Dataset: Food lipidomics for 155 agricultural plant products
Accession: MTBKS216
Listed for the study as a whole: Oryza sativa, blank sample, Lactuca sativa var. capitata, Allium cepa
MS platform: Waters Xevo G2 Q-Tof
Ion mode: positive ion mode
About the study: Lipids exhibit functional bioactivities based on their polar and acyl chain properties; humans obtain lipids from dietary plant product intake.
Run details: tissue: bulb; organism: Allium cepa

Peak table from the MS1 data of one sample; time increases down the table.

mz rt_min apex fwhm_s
167.032 9.73 4.8e2 2
171.149 9.73 4.1e2 6
696.675 9.73 3.0e2 3
688.491 9.73 8.6e2 2
207.162 9.73 3.3e2 3
982.885 9.74 1.1e3 3
241.200 9.74 5.6e2 1
690.506 9.74 4.2e2 5
696.642 9.74 4.1e2 2
171.129 9.75 3.3e2 3
241.204 9.75 3.8e2 1
983.894 9.76 6.9e2 3
118.086 9.76 3.8e2 1
695.453 9.76 2.9e2 2
693.439 9.77 4.4e2 2
715.435 9.77 4.2e2 1
279.161 9.78 4.8e2 5
371.317 9.78 3.5e2 1
147.933 9.78 1.0e3 6
758.565 9.78 3.7e2 2
871.560 9.78 2.9e2 2
782.558 9.79 5.4e2 2
944.893 9.79 5.6e2 1
129.103 9.79 5.3e2 3
972.884 9.80 1.0e3 5
696.654 9.80 8.4e2 2
688.495 9.81 9.0e2 4
149.027 9.81 8.3e2 1
697.675 9.81 4.1e2 3
167.032 9.81 3.2e2 3
638.677 9.82 6.1e2 5
171.145 9.82 3.4e2 3
690.494 9.83 6.1e2 5
975.841 9.83 4.9e2 2
1011.899 9.83 6.9e2 3
392.284 9.83 4.8e2 5
639.682 9.83 3.4e2 2
129.098 9.84 3.0e2 1
190.957 9.84 9.6e2 1
1012.908 9.84 5.4e2 5
393.287 9.84 2.8e2 2
398.384 9.85 1.1e3 3
696.671 9.85 9.4e2 3
125.108 9.85 3.1e2 2
171.151 9.85 3.8e2 6
996.904 9.85 2.8e2 2
149.024 9.86 9.9e2 13
688.492 9.86 7.3e2 3
713.490 9.86 4.4e2 2
1012.922 9.86 3.8e2 3
932.870 9.86 7.7e2 2
111.098 9.86 3.2e2 3
139.123 9.87 2.9e2 3
1141.024 9.87 4.7e2 1
710.479 9.87 3.2e2 3
392.289 9.87 5.2e2 2
188.959 9.88 1.1e3 21
1058.969 9.88 4.7e2 2
975.843 9.88 3.0e2 2
279.154 9.88 2.8e2 4
696.660 9.89 9.3e2 4
638.672 9.89 5.9e2 1
1145.835 9.89 4.3e2 2
1141.050 9.89 3.1e2 2
111.093 9.89 2.9e2 4
712.500 9.89 3.3e2 4
241.196 9.90 3.0e2 2
859.798 9.91 3.1e2 2
959.878 9.92 6.7e2 1
279.159 9.92 5.0e2 3
690.508 9.92 7.3e2 3
999.882 9.92 6.3e2 2
696.669 9.92 4.4e2 2
971.888 9.92 3.2e2 1
758.573 9.93 4.1e2 3
118.087 9.93 4.1e2 4
1148.864 9.93 3.6e2 4
169.135 9.93 3.4e2 2
696.627 9.93 3.2e2 2
688.485 9.93 9.6e2 8
984.873 9.93 3.5e2 2
710.471 9.93 4.0e2 3
209.083 9.93 2.8e2 3
858.812 9.94 5.3e2 3
1141.044 9.94 4.9e2 2
427.379 9.94 2.8e2 3
1141.010 9.94 3.9e2 2
696.662 9.94 3.7e2 2
782.569 9.94 3.3e2 4
958.878 9.95 8.5e2 6
171.133 9.95 3.9e2 1
190.963 9.95 7.2e2 2
958.900 9.96 8.4e2 3
689.499 9.96 4.4e2 2
171.150 9.96 3.3e2 6
170.130 9.96 1.1e3 16
690.493 9.99 5.0e2 2
1228.118 9.99 2.9e2 2
712.487 9.99 3.6e2 5
207.163 10.00 3.0e2 3
139.125 10.00 3.0e2 2
147.932 10.01 1.1e3 18
338.349 10.01 2.9e2 2
427.375 10.01 3.5e2 2
693.445 10.01 3.3e2 8
111.080 10.02 3.7e2 3
118.090 10.02 5.1e2 3
167.036 10.02 4.6e2 4
219.176 10.03 4.1e2 2
1228.097 10.03 3.4e2 2
1148.865 10.04 5.3e2 7
691.510 10.04 4.2e2 2
986.909 10.04 8.2e2 1
392.289 10.05 5.0e2 6
1149.869 10.05 7.9e2 6
1025.938 10.05 5.8e2 1
573.486 10.05 2.9e2 2
688.493 10.06 7.6e2 11
241.202 10.06 3.1e2 4
338.340 10.06 3.3e2 3
1025.918 10.07 8.6e2 3
714.495 10.07 3.6e2 2
207.158 10.07 3.1e2 2
987.896 10.07 2.9e2 3
171.147 10.08 5.2e2 3
1150.881 10.08 5.6e2 3
710.473 10.08 4.0e2 2
129.104 10.08 3.6e2 4
689.504 10.09 4.4e2 2
1028.926 10.09 2.9e2 2
1147.873 10.09 9.1e2 5
149.023 10.09 8.4e2 6
1147.844 10.09 7.0e2 2
392.281 10.09 4.0e2 2
411.402 10.10 3.8e2 1
1149.850 10.10 6.6e2 2
190.959 10.11 9.7e2 17
946.873 10.11 7.1e2 3
129.101 10.11 3.8e2 3
987.912 10.12 3.2e2 2
147.924 10.12 6.1e2 3
947.877 10.13 7.4e2 3
241.705 10.13 4.1e2 3
111.092 10.13 4.0e2 4
279.160 10.15 4.8e2 2
118.084 10.15 4.1e2 3
111.088 10.17 3.2e2 2
207.170 10.17 3.1e2 2
688.474 10.17 9.4e2 1
167.037 10.17 5.3e2 2
338.335 10.17 3.2e2 2
946.875 10.18 4.8e2 2
693.457 10.18 2.9e2 1
199.168 10.19 2.8e2 3
688.488 10.19 5.2e2 2
409.383 10.19 4.2e2 2
712.484 10.19 3.0e2 6
992.876 10.20 6.2e2 2
689.486 10.20 4.8e2 2
1041.696 10.20 4.0e2 4
908.830 10.20 3.0e2 3
972.869 10.20 2.9e2 6
671.447 10.20 3.7e2 2
713.483 10.20 2.8e2 5
952.826 10.21 9.3e2 2
190.958 10.21 9.2e2 3
688.478 10.21 5.9e2 2
129.104 10.21 5.6e2 3
908.872 10.22 4.4e2 2
993.845 10.22 3.1e2 2
992.858 10.22 8.4e2 2
207.160 10.22 4.8e2 2
279.161 10.23 7.7e2 3
1039.693 10.23 5.6e2 2
111.090 10.24 2.9e2 2
149.928 10.24 9.4e2 4
991.823 10.25 4.9e2 2
716.537 10.25 4.2e2 2
167.034 10.25 3.3e2 4
199.164 10.25 3.0e2 3
717.507 10.25 2.8e2 2
1042.701 10.25 3.6e2 3
167.037 10.26 6.0e2 3
241.204 10.26 4.9e2 2
688.499 10.26 4.6e2 2
190.952 10.26 3.7e2 2
338.339 10.26 4.5e2 3
118.086 10.26 5.4e2 2
190.960 10.27 6.6e2 3
392.290 10.28 6.0e2 2
693.452 10.28 4.2e2 2
690.511 10.28 3.2e2 1
170.128 10.28 9.9e2 4
171.131 10.28 3.4e2 2
169.138 10.28 3.1e2 2
149.025 10.29 9.1e2 9
758.570 10.29 3.8e2 2
998.899 10.29 5.0e2 2
690.488 10.29 4.8e2 2
671.452 10.29 4.5e2 2
